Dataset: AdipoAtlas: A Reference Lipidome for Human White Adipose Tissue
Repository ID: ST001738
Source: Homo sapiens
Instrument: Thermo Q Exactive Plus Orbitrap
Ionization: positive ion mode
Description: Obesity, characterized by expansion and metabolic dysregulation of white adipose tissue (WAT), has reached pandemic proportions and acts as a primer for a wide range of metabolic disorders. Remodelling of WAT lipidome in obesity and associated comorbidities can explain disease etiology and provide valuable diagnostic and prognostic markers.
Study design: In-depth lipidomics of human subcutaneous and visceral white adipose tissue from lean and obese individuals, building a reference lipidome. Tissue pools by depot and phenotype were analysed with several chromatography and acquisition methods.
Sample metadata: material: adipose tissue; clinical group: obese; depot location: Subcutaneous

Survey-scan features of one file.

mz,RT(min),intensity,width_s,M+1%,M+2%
226.952,8.09,2.9e6,6,-,-
199.189,8.09,2.3e6,31,-,-
103.956,8.11,2.5e6,5,-,-
214.085,8.11,2.2e6,8,-,-
103.956,8.13,2.6e6,10,-,-
103.132,8.14,1.2e7,7,-,-
144.982,8.15,1.0e7,5,-,-
158.027,8.17,2.4e7,4,-,-
141.000,8.17,7.1e6,4,-,-
215.089,8.17,2.1e6,7,7,11
226.952,8.18,2.8e6,5,-,-
214.084,8.19,2.5e6,11,-,-
146.980,8.20,4.7e6,5,-,-
141.000,8.22,7.8e6,3,-,-
144.982,8.23,1.0e7,5,-,-
158.027,8.24,2.4e7,2,-,-
215.089,8.26,2.1e6,3,-,-
103.132,8.29,1.2e7,3,-,-
141.000,8.29,7.5e6,4,-,-
118.087,8.29,3.1e6,11,-,-
149.023,8.29,2.7e6,18,-,-
615.496,8.30,1.1e7,16,-,-
631.470,8.30,5.9e6,18,-,-
214.095,8.30,2.2e6,31,12,6
144.982,8.32,9.8e6,5,-,-
141.000,8.33,7.0e6,5,-,-
616.499,8.33,4.4e6,16,21,-
610.541,8.34,5.1e6,15,41,-
632.473,8.34,2.7e6,17,17,-
214.084,8.34,2.2e6,7,-,-
144.982,8.36,1.0e7,5,-,-
146.980,8.36,4.7e6,2,-,-
103.956,8.37,2.8e6,13,-,-
158.027,8.41,2.4e7,5,-,-
146.980,8.41,4.7e6,4,-,-
657.486,8.42,4.2e6,11,43,-
642.515,8.42,2.7e6,12,26,4
636.556,8.42,3.3e6,11,48,11
226.952,8.43,2.9e6,7,-,-
141.000,8.44,7.9e6,6,-,-
641.512,8.44,6.4e6,11,-,-
146.980,8.44,4.6e6,7,-,-
215.089,8.44,2.2e6,21,-,-
158.027,8.45,2.5e7,9,7,-
214.084,8.45,2.2e6,4,-,-
214.085,8.47,2.0e6,6,-,-
214.084,8.53,2.1e6,5,-,-
103.956,8.55,2.8e6,7,-,-
144.982,8.55,1.1e7,4,-,-
146.980,8.56,4.9e6,3,-,-
118.087,8.56,2.8e6,11,-,-
199.189,8.58,2.0e6,3,8,-
214.084,8.60,2.3e6,12,-,-
226.952,8.63,2.8e6,7,-,-
100.076,8.67,4.6e6,12,-,-
146.980,8.67,4.4e6,3,-,-
144.982,8.69,9.9e6,5,-,-
158.027,8.70,2.4e7,4,-,-
149.023,8.70,2.4e6,50,-,-
226.952,8.74,2.9e6,5,-,-
144.982,8.75,1.0e7,5,-,-
146.980,8.75,4.7e6,7,-,-
226.952,8.77,3.0e6,7,-,-
103.132,8.79,1.1e7,5,-,-
214.084,8.79,2.0e6,10,-,-
103.132,8.80,1.2e7,4,-,-
144.982,8.85,1.0e7,4,-,-
158.027,8.88,2.5e7,9,-,-
144.982,8.88,1.0e7,11,-,-
146.980,8.88,5.1e6,5,-,-
100.076,8.89,4.0e6,6,-,-
226.952,8.89,2.8e6,3,5,-
215.089,8.89,2.1e6,22,-,-
103.956,8.90,2.5e6,10,-,-
118.087,8.93,2.8e6,20,-,-
214.084,8.93,2.1e6,10,-,-
226.952,8.94,2.7e6,4,-,-
158.027,8.95,2.5e7,3,-,-
141.000,8.95,7.4e6,10,-,-
146.980,8.95,4.5e6,3,-,-
103.132,9.00,1.2e7,2,-,-
226.952,9.00,2.8e6,13,-,-
100.076,9.03,4.3e6,11,-,-
215.089,9.03,2.0e6,2,-,-
144.982,9.05,9.4e6,5,-,-
214.084,9.06,2.3e6,11,-,-
214.095,9.06,2.5e6,43,-,-
103.956,9.07,2.9e6,8,-,-
118.087,9.07,2.6e6,3,-,-
103.132,9.08,1.3e7,5,-,-
146.980,9.09,4.6e6,8,-,-
215.089,9.09,2.2e6,11,-,-
199.189,9.13,2.0e6,5,7,-
146.980,9.14,4.3e6,3,-,-
591.496,9.17,3.5e6,12,-,-
118.087,9.18,2.6e6,6,-,-
607.470,9.18,1.9e6,13,-,-
144.982,9.19,1.1e7,7,-,-
214.084,9.19,2.3e6,9,-,-
158.027,9.19,2.4e7,5,-,-
